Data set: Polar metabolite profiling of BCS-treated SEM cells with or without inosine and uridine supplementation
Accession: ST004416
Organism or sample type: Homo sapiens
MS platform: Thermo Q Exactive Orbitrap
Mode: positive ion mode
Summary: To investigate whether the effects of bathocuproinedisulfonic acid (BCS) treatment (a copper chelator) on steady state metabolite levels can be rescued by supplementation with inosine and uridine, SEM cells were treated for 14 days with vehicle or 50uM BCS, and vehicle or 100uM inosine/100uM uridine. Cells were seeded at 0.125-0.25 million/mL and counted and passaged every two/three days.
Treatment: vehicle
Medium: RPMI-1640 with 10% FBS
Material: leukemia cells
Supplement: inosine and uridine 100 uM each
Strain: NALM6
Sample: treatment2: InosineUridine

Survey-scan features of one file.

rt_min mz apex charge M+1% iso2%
4.12 752.514 7.5e4 - - -
4.14 125.071 4.1e5 - - -
4.14 413.023 1.6e5 - - -
4.14 570.458 1.3e5 - - -
4.14 367.004 9.8e4 - - -
4.14 614.482 8.7e4 - - -
4.16 201.087 7.0e5 - - -
4.16 152.034 8.9e4 - - -
4.16 170.045 8.2e4 - - -
4.16 704.522 7.6e4 - - -
4.18 120.065 6.7e5 - - -
4.18 414.224 3.6e5 - - -
4.18 577.413 1.0e5 - - -
4.18 692.555 7.5e4 - - -
4.18 354.076 7.0e4 - - -
4.20 414.238 3.2e5 - - -
4.20 205.071 1.8e5 - - -
4.20 179.064 1.0e5 - - -
4.20 128.107 9.4e4 - - -
4.20 240.152 8.2e4 - - -
4.22 141.139 3.6e5 - - -
4.22 183.076 1.4e5 - - -
4.22 798.635 1.1e5 - - -
4.22 368.425 8.4e4 - - -
4.22 196.060 7.9e4 - - -
4.24 255.043 4.0e5 - - -
4.24 414.059 1.9e5 - - -
4.24 355.005 1.7e5 - - -
4.24 628.883 1.2e5 - - -
4.24 202.090 8.8e4 - - -
4.24 395.970 7.1e4 - - -
4.24 269.211 6.6e4 - - -
4.26 413.960 3.5e5 - - -
4.26 90.218 1.4e5 - - -
4.26 189.087 1.2e5 - - -
4.26 818.929 1.1e5 - - -
4.26 433.330 9.2e4 - - -
4.26 72.050 9.0e4 - - -
4.26 681.482 9.0e4 - - -
4.26 184.133 8.1e4 - - -
4.26 337.329 7.7e4 - - -
4.26 412.936 7.5e4 - - -
4.26 701.557 7.5e4 - - -
4.26 267.084 6.8e4 - - -
4.28 124.087 8.6e5 - - -
4.28 210.043 1.1e5 - - -
4.28 537.192 1.0e5 - - -
4.28 800.614 8.0e4 - - -
4.28 791.625 7.6e4 - - -
4.30 148.097 8.4e4 - - -
4.30 290.240 8.2e4 - - -
4.30 381.169 7.8e4 - - -
4.30 277.200 7.1e4 - - -
4.31 149.064 2.0e5 - - -
4.31 142.063 9.0e4 - - -
4.33 270.315 2.3e5 - - -
4.33 174.095 2.0e5 - - -
4.33 144.102 1.8e5 - - -
4.33 150.128 1.7e5 - - -
4.33 721.591 1.0e5 - - -
4.33 275.087 6.5e4 - - -
4.33 350.304 5.9e4 - - -
4.35 414.222 3.8e5 - - -
4.35 71.939 1.9e5 - - -
4.35 716.434 9.2e4 - - -
4.35 199.144 8.4e4 - - -
4.35 246.169 6.3e4 - - -
4.37 414.230 5.6e5 - - -
4.37 544.033 4.7e5 - - -
4.37 413.771 3.5e5 - - -
4.37 445.176 1.1e5 - - -
4.37 242.284 1.0e5 - - -
4.37 322.294 1.0e5 - - -
4.37 180.175 8.6e4 - - -
4.37 187.071 8.5e4 - - -
4.39 414.241 3.0e5 - - -
4.39 180.146 1.3e5 - - -
4.39 228.232 8.9e4 - - -
4.39 506.256 7.2e4 - - -
4.39 95.060 6.5e4 - - -
4.41 621.439 1.1e5 - - -
4.41 126.055 8.7e4 - - -
4.41 129.066 6.6e4 - - -
4.43 368.264 9.2e4 - - -
4.43 190.107 7.5e4 - - -
4.45 103.039 1.5e5 - - -
4.45 545.036 1.0e5 - - -
4.45 468.388 8.6e4 - - -
4.45 115.087 7.8e4 - - -
4.45 173.096 5.2e4 - - -
4.47 628.382 1.5e5 - - -
4.47 795.607 1.1e5 - - -
4.47 200.184 9.5e4 - - -
4.47 548.504 8.0e4 - - -
4.47 326.253 5.8e4 - - -
4.49 158.190 3.2e5 - - -
4.49 144.175 1.7e5 - - -
4.49 209.092 8.9e4 - - -
4.49 259.081 6.2e4 - - -
4.51 142.050 2.9e5 - - -
4.51 584.356 9.0e4 - - -
4.53 810.006 2.6e5 - - -
4.53 190.050 1.7e5 - - -
4.53 132.097 1.5e5 - - -
4.53 188.128 9.3e4 - - -
4.53 381.967 8.4e4 - - -
4.53 830.905 7.9e4 - - -
4.53 76.076 6.1e4 - - -
4.55 89.995 3.9e5 - - -
4.55 418.008 3.7e5 - - -
4.55 367.004 9.9e4 - - -
4.55 614.483 9.4e4 - - -
4.55 432.279 6.9e4 - - -
4.55 220.082 5.4e4 - - -
4.56 413.787 4.7e5 - - -
4.56 430.001 4.6e5 - - -
4.56 247.088 8.1e4 - - -
4.56 436.932 7.8e4 - - -
4.58 414.224 4.2e5 - - -
4.58 90.108 3.8e5 - - -
4.58 266.088 2.9e5 - - -
4.58 150.104 1.6e5 - - -
4.58 414.782 1.2e5 - - -
4.58 203.062 9.4e4 - - -
4.58 305.268 8.3e4 - - -
4.58 267.195 6.7e4 - - -
4.58 269.211 6.2e4 - - -
4.58 90.330 6.0e4 - - -
4.60 129.066 1.6e5 - - -
4.60 681.482 1.1e5 - - -
4.60 146.081 6.7e4 - - -
4.60 271.095 6.4e4 - - -
4.62 414.979 2.8e5 - - -
4.62 381.170 8.4e4 - - -
4.62 103.751 7.5e4 - - -
4.64 396.979 3.6e5 - - -
4.64 413.771 3.6e5 - - -
4.64 103.500 3.6e5 - - -
4.64 810.038 2.1e5 - - -
4.64 315.174 1.2e5 - - -
4.64 216.196 9.5e4 - - -
4.64 133.108 9.2e4 - - -
4.64 184.006 9.1e4 - - -
4.64 404.308 7.8e4 - - -
4.64 90.219 7.6e4 - - -
4.64 90.330 5.2e4 - - -
4.66 350.985 2.1e5 - - -
4.66 118.121 9.1e4 - - -
4.68 413.968 7.4e5 - - -
4.68 413.779 5.8e5 - - -
4.68 417.997 3.9e5 1 21 -
4.68 395.994 2.5e5 - - -
4.68 354.120 9.6e4 - - -
4.68 192.082 8.4e4 - - -
4.68 269.077 7.4e4 - - -
4.68 292.114 6.9e4 - - -
4.68 202.493 5.3e4 - - -
4.70 380.964 2.7e5 - - -
4.70 415.972 1.6e5 - - -
4.70 431.002 1.1e5 - - -
4.70 754.571 9.5e4 - - -
4.72 118.081 2.5e5 - - -
4.72 139.113 1.1e5 - - -
4.74 245.076 2.1e5 - - -
4.74 329.061 1.7e5 - - -
4.74 271.038 1.7e5 - - -
4.74 355.005 1.7e5 - - -
4.74 398.976 1.5e5 - - -
4.74 230.066 1.2e5 - - -
4.74 163.112 9.9e4 - - -
4.74 183.076 8.1e4 - - -
4.76 431.093 5.8e5 - - -
4.76 438.060 4.0e5 - - -
4.76 228.098 3.9e5 - - -
4.76 146.980 3.7e5 - - -
4.76 260.076 1.9e5 - - -
4.76 275.076 1.9e5 - - -
4.76 158.081 1.2e5 - - -
4.76 87.399 1.0e5 - - -
4.76 304.066 9.2e4 - - -
4.76 267.084 8.5e4 - - -
4.76 133.079 7.7e4 - - -
4.77 144.982 9.9e5 - - -
4.77 528.074 9.7e5 1 22 -
4.77 231.097 8.8e5 - - -
4.77 287.087 3.7e5 - - -
4.77 413.789 2.7e5 - - -
4.77 91.107 2.5e5 - - -
4.77 170.081 2.1e5 - - -
4.77 225.087 1.8e5 - - -
4.77 188.092 1.8e5 - - -
4.77 108.044 1.7e5 - - -
4.77 124.039 1.6e5 - - -
4.77 526.022 1.5e5 - - -
4.77 253.082 1.5e5 - - -
4.77 242.066 1.5e5 - - -
4.77 227.103 1.3e5 - - -
4.77 72.050 1.2e5 - - -
4.77 818.929 1.2e5 - - -
4.77 141.123 1.1e5 - - -
